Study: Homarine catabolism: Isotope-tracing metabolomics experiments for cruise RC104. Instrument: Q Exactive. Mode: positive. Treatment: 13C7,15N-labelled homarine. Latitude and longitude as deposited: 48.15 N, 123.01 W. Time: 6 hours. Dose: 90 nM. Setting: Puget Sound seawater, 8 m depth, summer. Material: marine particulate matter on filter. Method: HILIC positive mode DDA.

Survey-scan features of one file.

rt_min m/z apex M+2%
12.05 388.1810 2.3e4 -
12.08 133.0608 5.2e4 -
12.08 239.9847 2.0e4 -
12.08 234.1850 1.1e4 -
12.08 273.1264 1.1e4 -
12.08 103.0869 1.0e4 -
12.08 162.0759 1.0e4 -
12.08 77.0392 7.8e3 -
12.08 158.1539 7.7e3 -
12.08 381.0700 7.5e3 -
12.08 269.9737 7.2e3 -
12.08 664.1158 6.9e3 -
12.08 523.8950 6.6e3 -
12.08 145.0494 6.5e3 -
12.10 158.0148 1.7e4 -
12.13 140.0148 1.5e4 -
12.13 251.0874 6.6e3 -
12.13 288.9240 6.2e3 -
12.15 136.0618 1.5e4 -
12.15 106.0528 1.2e4 -
12.15 188.9232 8.5e3 -
12.15 221.9867 7.5e3 -
12.15 211.9518 7.0e3 -
12.15 327.9434 6.8e3 -
12.15 179.1622 6.7e3 -
12.17 87.0446 2.7e4 -
12.17 127.0866 1.3e4 -
12.17 348.0700 9.1e3 -
12.17 225.9840 8.6e3 -
12.17 236.8969 7.3e3 -
12.17 178.9626 7.0e3 -
12.17 266.1232 6.7e3 -
12.21 492.3233 7.0e3 -
12.21 153.0506 6.8e3 -
12.24 189.9935 1.6e4 -
12.24 180.1090 1.5e4 -
12.24 266.0296 1.4e4 -
12.24 183.9892 8.5e3 -
12.24 190.0709 8.4e3 -
12.26 95.0495 3.4e4 -
12.26 124.0376 2.5e4 -
12.26 169.0456 2.1e4 -
12.26 209.0382 1.7e4 -
12.26 264.9956 9.9e3 -
12.26 203.1137 9.0e3 -
12.26 143.0301 8.9e3 -
12.26 205.9712 7.9e3 -
12.26 185.0239 6.8e3 -
12.26 98.0797 6.6e3 -
12.29 88.0398 3.1e4 -
12.29 168.0116 2.3e4 -
12.29 141.0063 1.8e4 -
12.29 179.0276 1.7e4 -
12.29 238.0520 1.6e4 -
12.29 254.0295 1.6e4 -
12.29 196.0393 1.3e4 -
12.29 179.0538 6.8e3 -
12.31 180.0617 5.6e4 -
12.31 175.0712 4.3e4 -
12.31 210.0722 3.5e4 -
12.31 150.0137 1.8e4 -
12.31 89.0714 1.6e4 -
12.31 250.0520 9.6e3 -
12.31 177.9936 9.6e3 -
12.31 237.0183 8.4e3 -
12.31 125.0560 6.9e3 -
12.31 99.0920 6.2e3 -
12.34 226.0497 2.2e4 -
12.34 339.0646 1.6e4 -
12.34 216.0629 1.3e4 -
12.34 225.0157 1.2e4 -
12.34 213.0538 1.1e4 -
12.34 252.9955 9.4e3 -
12.34 221.0882 9.4e3 -
12.34 233.0475 8.4e3 -
12.34 103.0523 8.2e3 -
12.34 195.0877 8.1e3 -
12.36 136.0636 5.7e4 -
12.36 252.0827 5.4e4 -
12.36 211.0562 5.1e4 -
12.36 152.0674 3.5e4 -
12.36 192.0242 3.2e4 -
12.36 171.0763 1.5e4 -
12.36 297.0540 1.4e4 -
12.36 239.0520 1.3e4 -
12.36 87.0554 9.8e3 -
12.36 216.0729 9.2e3 -
12.36 373.0036 8.8e3 -
12.36 107.0606 6.8e3 -
12.36 324.2166 6.8e3 -
12.36 267.0435 6.6e3 -
12.36 270.1479 6.4e3 -
12.36 72.0450 6.1e3 -
12.38 151.0704 5.9e4 -
12.38 227.0337 5.5e4 -
12.38 131.0469 3.8e4 -
12.38 292.0625 1.5e4 -
12.38 275.0720 1.5e4 -
12.38 107.0657 1.2e4 -
12.38 254.0802 1.0e4 -
12.38 118.0613 9.3e3 -
12.38 88.0520 9.2e3 -
12.38 291.0495 8.2e3 -
12.38 436.3417 7.9e3 -
12.38 151.0351 7.9e3 -
12.41 153.0708 5.2e4 -
12.41 308.0400 1.9e4 -
12.41 317.0826 1.8e4 -
12.41 308.1158 1.7e4 -
12.41 134.0632 1.3e4 -
12.41 161.1283 1.1e4 -
12.41 189.2073 9.1e3 -
12.41 245.0616 8.1e3 -
12.41 217.0700 8.1e3 -
12.41 230.2476 7.3e3 -
12.43 85.0419 2.5e4 -
12.43 135.0603 1.5e4 -
12.43 87.0486 8.0e3 -
12.43 143.0035 7.8e3 -
12.43 333.0602 7.6e3 -
12.43 133.0633 6.8e3 -
12.43 73.0403 6.6e3 -
12.43 85.0289 6.3e3 -
12.46 261.1078 3.1e4 -
12.48 233.0381 5.7e4 -
12.48 357.0261 1.4e4 -
12.48 181.0624 7.8e3 -
12.48 336.0954 7.7e3 -
12.48 247.9816 7.3e3 -
12.50 106.0687 1.3e4 -
12.50 229.0667 1.2e4 -
12.50 182.0593 8.3e3 -
12.50 96.0448 7.0e3 -
12.52 268.0601 1.5e4 -
12.52 117.1024 6.3e3 -
12.52 88.0883 6.3e3 -
12.55 249.0154 2.4e4 -
12.55 232.0040 2.1e4 -
12.55 307.0060 1.6e4 -
12.55 198.0847 1.4e4 -
12.55 186.1851 1.0e4 -
12.55 258.0965 9.8e3 -
12.55 257.0994 9.2e3 -
12.55 235.0356 8.8e3 -
12.55 239.0987 8.7e3 -
12.55 234.0352 8.4e3 -
12.55 114.0551 7.7e3 -
12.55 358.2008 7.5e3 -
12.55 98.0604 7.3e3 -
12.55 134.0569 7.0e3 -
12.57 144.0654 2.2e4 -
12.57 291.0284 1.5e4 -
12.57 238.0549 7.4e3 -
12.57 153.0505 7.0e3 -
12.57 228.0308 6.3e3 -
12.60 113.0712 2.2e4 -
12.60 185.0768 7.4e3 -
12.60 151.0352 6.8e3 -
12.62 198.0099 1.8e4 -
12.62 355.0111 1.4e4 -
12.62 222.0233 8.8e3 -
12.62 232.0505 8.2e3 -
12.65 140.0817 8.9e3 -
12.65 129.1023 8.6e3 -
12.65 117.1388 8.3e3 -
12.65 290.2685 6.6e3 -
12.67 99.5315 7.3e3 -
12.67 211.1075 6.8e3 -
12.67 132.1495 6.7e3 -
12.67 89.0602 6.4e3 -
12.69 95.0495 3.3e4 -
12.69 142.0479 7.4e3 -
12.69 286.2121 6.1e3 -
12.72 175.1228 9.4e3 -
12.72 357.0078 8.3e3 -
12.72 75.0941 7.3e3 -
12.74 217.9884 8.3e3 -
12.74 303.9025 6.8e3 -
12.74 143.0664 6.3e3 -
12.76 197.0406 1.1e4 -
12.76 90.5263 7.9e3 -
12.76 292.9903 7.5e3 -
12.76 174.1236 7.5e3 -
12.76 95.0859 7.1e3 -
12.76 268.9768 7.0e3 -
12.76 95.5459 6.2e3 -
12.76 375.1157 6.1e3 -
12.79 254.0445 8.8e3 -
12.79 285.1998 8.4e3 -
12.79 168.0253 7.9e3 -
12.79 160.0227 6.7e3 -
12.79 536.1648 6.5e3 -
12.81 214.9743 6.3e3 -
12.83 131.1179 2.5e4 -
12.83 200.0421 1.2e4 -
12.83 437.9961 1.0e4 -
12.86 360.1496 2.8e4 -
12.86 104.0372 8.3e3 -
12.86 277.0129 8.2e3 -
12.86 178.0085 8.2e3 -
